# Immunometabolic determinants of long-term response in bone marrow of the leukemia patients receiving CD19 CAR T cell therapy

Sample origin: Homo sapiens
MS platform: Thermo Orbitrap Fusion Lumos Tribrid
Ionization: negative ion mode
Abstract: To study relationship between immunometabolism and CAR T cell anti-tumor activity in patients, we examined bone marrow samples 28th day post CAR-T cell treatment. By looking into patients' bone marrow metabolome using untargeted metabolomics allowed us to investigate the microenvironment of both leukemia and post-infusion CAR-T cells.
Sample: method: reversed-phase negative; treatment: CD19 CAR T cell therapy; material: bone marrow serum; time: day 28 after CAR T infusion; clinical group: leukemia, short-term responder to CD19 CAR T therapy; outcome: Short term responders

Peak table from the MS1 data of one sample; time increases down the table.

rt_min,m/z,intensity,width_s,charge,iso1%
13.35,685.255,4.4e5,15,-,-
13.35,281.248,1.9e5,10,-,-
13.36,619.290,1.1e6,15,1,32
13.36,256.955,7.4e5,17,-,-
13.36,686.260,4.1e5,13,1,28
13.36,136.984,2.7e5,19,-,-
13.36,335.891,2.7e5,15,-,-
13.36,289.886,2.2e5,18,-,-
13.36,556.334,2.1e5,4,-,-
13.36,714.279,2.0e5,11,-,-
13.36,110.984,1.8e5,20,-,-
13.40,339.857,7.4e5,15,-,-
13.40,310.855,3.5e5,21,-,-
13.40,666.272,3.2e5,12,-,-
13.40,556.317,2.5e5,14,-,-
13.40,524.773,1.8e5,17,-,-
13.41,128.975,7.7e5,20,-,-
13.41,711.270,4.0e5,12,-,-
13.43,257.914,2.2e5,19,-,-
13.43,320.887,6.4e5,18,-,-
13.43,136.863,6.3e5,14,-,-
13.43,229.874,6.1e5,19,-,-
13.43,152.979,4.0e5,22,-,-
13.43,712.276,3.6e5,12,-,-
13.43,335.862,3.3e5,14,-,-
13.43,187.929,2.9e5,15,-,-
13.43,329.828,2.9e5,13,-,-
13.43,138.907,2.5e5,15,-,-
13.43,348.859,2.3e5,19,-,-
13.43,237.930,2.1e5,24,-,-
13.43,472.834,1.9e5,14,-,-
13.43,297.901,1.9e5,19,-,-
13.43,183.913,1.7e5,21,-,-
13.44,180.900,1.2e6,16,-,-
13.44,136.910,7.7e5,16,-,-
13.44,126.881,6.7e5,15,-,-
13.44,285.909,5.8e5,20,-,-
13.44,160.842,4.8e5,15,-,-
13.44,172.868,4.8e5,14,-,-
13.44,128.878,4.8e5,14,-,-
13.44,258.916,3.8e5,18,-,-
13.44,182.897,3.7e5,16,-,-
13.44,340.836,3.5e5,14,-,-
13.44,386.841,2.7e5,13,-,-
13.44,191.936,1.8e5,18,-,-
13.45,170.871,6.6e5,15,-,-
13.45,162.839,4.6e5,15,-,-
13.45,349.867,3.5e5,17,-,-
13.45,500.785,2.1e5,14,-,-
13.45,404.847,2.1e5,14,-,-
13.45,379.190,2.0e5,21,-,-
13.46,123.946,6.5e5,18,-,-
13.46,453.787,6.0e5,12,1,20
13.46,309.857,3.9e5,20,-,-
13.46,482.790,2.9e5,10,-,-
13.46,328.829,2.3e5,15,-,-
13.46,456.786,2.3e5,15,-,-
13.46,143.939,2.2e5,17,-,-
13.46,326.903,1.8e5,18,-,-
13.47,375.843,4.5e5,16,-,-
13.47,334.863,3.4e5,11,-,-
13.47,484.790,2.4e5,12,-,-
13.48,326.830,5.7e5,11,-,-
13.48,521.774,4.6e5,14,1,28
13.48,188.933,3.6e5,19,-,-
13.48,197.890,3.6e5,12,-,-
13.48,321.872,2.9e5,18,-,-
13.48,466.817,1.8e5,13,-,-
13.49,498.784,7.3e5,13,1,19
13.49,231.871,2.5e5,18,-,-
13.49,599.717,1.7e5,12,-,-
13.50,305.861,3.6e5,14,-,-
13.50,385.833,2.7e5,14,-,-
13.50,143.936,1.8e5,22,-,-
13.51,365.884,3.3e5,21,-,-
13.51,240.911,2.3e5,17,-,-
13.51,350.858,2.2e5,17,-,-
13.52,144.943,3.3e5,21,-,-
13.52,207.919,3.0e5,14,-,-
13.52,187.861,2.9e5,12,-,-
13.52,443.831,1.9e5,12,-,-
13.53,233.931,8.3e5,25,-,-
13.53,209.927,6.8e5,25,-,-
13.53,236.929,5.5e5,26,-,-
13.53,434.143,2.9e5,13,-,-
13.53,105.936,2.7e5,18,-,-
13.53,344.867,2.2e5,19,-,-
13.53,274.859,2.1e5,26,-,-
13.53,263.866,2.0e5,13,-,-
13.53,437.814,1.9e5,13,-,-
13.54,178.978,8.1e5,21,-,-
13.54,297.827,3.6e5,16,-,-
13.54,275.880,2.5e5,18,-,-
13.54,356.831,2.4e5,18,-,-
13.54,162.983,2.3e5,68,-,-
13.54,303.914,1.8e5,19,-,-
13.55,118.927,4.1e5,5,-,-
13.55,420.842,3.8e5,17,-,-
13.55,469.781,3.2e5,13,-,-
13.55,496.789,1.9e5,13,-,-
13.55,308.858,1.7e5,17,-,-
13.56,227.894,9.0e5,13,-,-
13.56,135.902,7.1e5,9,-,-
13.56,114.934,6.5e5,5,-,-
13.56,424.115,4.8e5,7,1,26
13.56,219.845,3.4e5,21,-,-
13.56,197.902,2.9e5,13,-,-
13.56,221.842,2.5e5,21,-,-
13.56,199.898,2.4e5,15,-,-
13.56,122.894,2.3e5,13,-,-
13.57,217.866,1.1e6,12,-,-
13.57,223.902,1.7e5,15,-,-
13.58,252.916,4.0e5,10,-,-
13.58,137.899,2.6e5,16,-,-
13.58,242.887,2.5e5,8,-,-
13.59,135.902,7.4e5,8,-,-
13.59,414.086,3.9e5,11,1,20
13.59,219.863,2.1e5,12,-,-
13.60,494.790,2.3e5,17,-,-
13.62,101.941,8.7e5,20,-,-
13.62,174.926,2.0e5,12,-,-
13.62,420.790,1.7e5,20,-,-
13.63,407.782,5.7e5,25,1,20
13.63,130.936,3.2e5,9,-,-
13.63,213.919,3.0e5,7,-,-
13.63,466.795,2.2e5,22,-,-
13.64,163.897,1.1e6,14,-,-
13.64,165.894,3.7e5,14,-,-
13.64,231.885,2.6e5,11,-,-
13.64,241.914,2.2e5,8,-,-
13.64,120.908,1.8e5,10,-,-
13.64,638.277,1.7e5,24,-,-
13.67,121.905,4.8e5,14,-,-
13.67,174.864,1.9e5,20,-,-
13.68,294.831,3.5e5,14,-,-
13.68,246.864,3.0e5,23,-,-
13.70,290.854,7.6e5,22,-,-
13.74,212.911,5.0e5,10,-,-
13.74,116.923,4.2e5,6,-,-
13.74,116.922,2.6e5,9,-,-
13.78,273.827,2.0e5,5,-,-
13.78,263.772,1.9e5,4,-,-
13.79,125.873,1.1e6,4,-,-
13.79,160.842,1.0e6,3,-,-
13.79,153.869,9.8e5,4,-,-
13.79,162.839,9.4e5,3,-,-
13.79,157.863,9.0e5,4,-,-
13.79,257.819,8.0e5,4,-,-
13.79,255.822,7.8e5,4,-,-
13.79,251.822,7.2e5,5,-,-
13.79,127.870,6.3e5,4,-,-
13.79,155.866,6.0e5,4,-,-
13.79,159.860,5.3e5,4,-,-
13.79,161.850,4.5e5,4,-,-
13.79,163.847,4.4e5,4,-,-
13.79,179.841,4.4e5,3,-,-
13.79,219.845,4.2e5,4,-,-
13.79,164.836,3.2e5,3,-,-
13.79,221.842,3.2e5,3,-,-
13.79,177.845,3.2e5,3,-,-
13.79,259.816,3.1e5,4,-,-
13.79,181.838,3.0e5,4,-,-
13.79,203.844,2.9e5,4,-,-
13.79,280.825,2.9e5,11,-,-
13.79,188.908,2.7e5,4,-,-
13.79,253.819,2.5e5,5,-,-
13.79,275.824,2.0e5,4,-,-
13.79,225.799,1.9e5,4,-,-
13.79,368.750,1.9e5,6,-,-
13.79,211.831,1.9e5,3,-,-
13.79,342.825,1.9e5,6,-,-
13.79,164.927,1.8e5,4,-,-
13.80,295.737,1.1e6,3,1,14
13.80,241.794,1.1e6,4,-,-
13.80,193.816,6.7e5,3,-,-
13.80,243.791,6.7e5,4,-,-
13.80,279.767,6.1e5,4,1,13
13.80,277.770,5.8e5,4,-,-
13.80,306.750,4.3e5,5,1,19
13.80,404.057,4.1e5,5,1,21
13.80,406.676,3.1e5,5,1,40
13.80,174.887,2.9e5,4,-,-
13.80,214.833,2.3e5,4,-,-
13.81,323.753,4.4e5,6,1,28
13.81,222.830,2.3e5,4,-,-
13.81,339.724,2.2e5,5,-,-
13.81,224.827,2.1e5,5,-,-
13.81,345.713,1.9e5,4,-,-
13.82,423.678,5.0e5,6,1,36
13.82,135.895,4.6e5,16,-,-
13.82,441.645,2.1e5,5,-,-
13.82,198.862,2.0e5,19,-,-
13.83,136.892,1.3e6,16,-,-
13.83,234.820,4.6e5,5,-,-
13.83,333.781,3.1e5,7,1,28
13.83,357.782,2.8e5,6,1,29
13.83,355.763,2.2e5,6,-,-
13.83,233.856,1.8e5,16,-,-
13.84,387.701,1.3e6,4,1,35
13.84,199.851,1.2e6,15,-,-
13.84,416.705,9.7e5,5,1,42
13.84,338.761,9.5e5,5,1,34
13.84,218.852,8.3e5,6,-,-
13.84,487.627,7.9e5,3,1,51
13.84,299.776,6.9e5,5,1,33
13.84,361.776,6.3e5,6,1,23
13.84,314.785,5.7e5,5,-,-
13.84,257.857,5.6e5,16,-,-
13.84,145.924,4.3e5,21,1,15
13.84,324.787,4.1e5,5,1,30
13.84,438.687,4.1e5,3,-,-
13.84,161.914,3.9e5,5,-,-
13.84,385.706,3.2e5,5,1,30
13.84,201.859,3.2e5,6,-,-
13.84,200.851,2.6e5,15,-,-
13.84,225.861,2.3e5,14,-,-
13.84,399.702,2.2e5,3,-,-
13.84,439.687,2.2e5,3,-,-
13.84,455.689,2.2e5,5,1,40
13.84,283.781,2.2e5,7,-,-
13.84,318.817,2.2e5,9,-,-
13.84,383.707,2.1e5,5,1,42
13.84,384.766,2.1e5,6,1,35
13.84,485.632,2.1e5,3,-,-
13.84,235.852,2.0e5,20,-,-
13.84,142.929,2.0e5,18,-,-
13.84,394.756,1.9e5,15,1,43
13.84,587.553,1.9e5,2,1,62
13.84,128.929,1.7e5,19,-,-
13.84,236.817,1.7e5,5,-,-
13.84,516.630,1.7e5,5,-,-
13.84,533.632,1.7e5,5,1,53
13.84,254.852,1.7e5,11,-,-
13.85,224.861,1.2e6,15,-,-
13.85,101.934,5.3e5,19,-,-
13.85,173.871,4.4e5,17,-,-
13.85,257.847,3.6e5,9,-,-
13.85,433.707,3.3e5,16,1,26
13.85,133.924,3.2e5,7,-,-
13.85,113.926,2.8e5,20,-,-
13.85,312.836,2.8e5,6,-,-
13.85,285.781,2.7e5,8,-,-
13.85,450.709,2.6e5,10,1,28
13.85,396.717,2.6e5,5,1,30
13.85,414.710,2.2e5,3,1,38
13.85,296.792,1.8e5,6,-,-
13.85,504.629,1.8e5,5,1,48
13.85,222.866,1.8e5,14,-,-
13.86,259.856,4.6e5,18,-,-
13.86,184.916,2.2e5,19,-,-
13.87,246.886,4.0e5,20,-,-
13.88,378.779,6.4e5,24,1,16
13.88,329.839,4.9e5,24,1,15
13.88,212.911,4.4e5,11,-,-
13.88,311.834,3.8e5,26,-,-
13.88,341.789,1.9e5,20,-,-
13.88,116.922,2.2e5,6,-,-
13.91,156.997,3.9e5,6,-,-
13.91,446.766,2.1e5,16,-,-
13.94,130.937,1.9e5,19,-,-
13.95,498.784,2.5e5,23,-,-
13.96,173.926,1.2e6,23,-,-
13.96,213.919,2.0e5,10,-,-
13.99,307.856,1.0e6,27,-,-
13.99,144.992,5.9e5,52,-,-
13.99,420.842,5.1e5,28,1,11
13.99,135.902,5.1e5,9,-,-
13.99,414.086,3.2e5,46,-,-
13.99,356.831,3.0e5,28,-,-
13.99,469.781,2.0e5,16,-,-
13.99,342.825,1.8e5,27,-,-
14.01,365.884,2.7e5,45,-,-
14.02,375.843,2.1e5,30,-,-
14.02,161.046,1.9e5,107,-,-
14.03,227.894,5.1e5,47,-,-
14.03,350.858,2.1e5,26,-,-
14.04,180.974,1.3e6,62,-,-
14.04,154.974,5.3e5,49,-,-
14.06,135.902,5.1e5,39,-,-
14.06,137.899,1.7e5,43,-,-
14.06,215.868,1.1e6,60,-,-
14.06,127.870,2.7e5,62,-,-
14.07,217.866,6.3e5,60,-,-
14.07,125.873,4.3e5,62,-,-
14.07,197.903,2.8e5,49,-,-
14.07,416.083,2.0e5,46,-,-
14.07,389.864,1.7e5,62,-,-
14.08,206.973,1.0e6,63,-,-
14.08,285.909,4.2e5,62,-,-
14.08,163.941,2.1e5,51,-,-
14.09,303.914,1.7e5,39,-,-
14.13,424.115,1.9e5,45,-,-
14.13,129.056,1.8e5,109,-,-
14.17,159.860,1.9e5,62,-,-
14.20,315.864,8.7e5,60,1,11
14.24,117.929,1.2e6,21,-,-
14.38,229.874,3.4e5,61,-,-
14.43,178.978,6.7e5,61,1,4
14.43,157.863,3.1e5,62,-,-
14.43,383.852,3.0e5,59,-,-
14.51,144.942,3.7e5,60,-,-
14.57,199.936,6.0e5,59,-,-
14.57,154.947,3.3e5,58,-,-
14.57,344.867,3.2e5,61,-,-
14.62,142.947,5.1e5,59,-,-
14.63,116.947,2.9e5,52,-,-
14.66,230.956,1.9e5,61,-,-
14.74,352.875,2.0e5,48,-,-
14.77,114.952,8.4e5,59,-,-
14.77,200.933,6.9e5,57,-,-
14.77,158.979,3.3e5,62,-,-
14.77,171.941,2.7e5,57,-,-
14.77,222.920,1.7e5,46,-,-
14.78,160.842,3.0e5,27,-,-
14.78,190.905,1.8e5,49,-,-
14.86,188.908,4.6e5,45,-,-
14.86,162.839,2.9e5,27,-,-
14.86,196.941,9.6e5,57,-,-
14.86,248.919,6.5e5,52,-,-
14.86,255.822,2.3e5,30,-,-
14.86,257.819,2.3e5,27,-,-
14.86,334.912,2.2e5,43,1,11
14.86,221.843,1.9e5,45,-,-
14.86,162.894,1.7e5,50,-,-
14.87,197.940,9.1e5,59,-,-
14.87,202.913,4.1e5,52,-,-
14.87,219.846,2.8e5,50,-,-
14.87,328.895,2.3e5,53,-,-
14.87,266.924,1.8e5,45,-,-
14.88,256.955,3.0e5,56,-,-
14.89,278.874,3.7e5,45,-,-
14.90,151.071,8.4e5,107,-,-
14.90,152.117,2.9e5,107,1,8
14.91,121.044,4.8e5,107,-,-
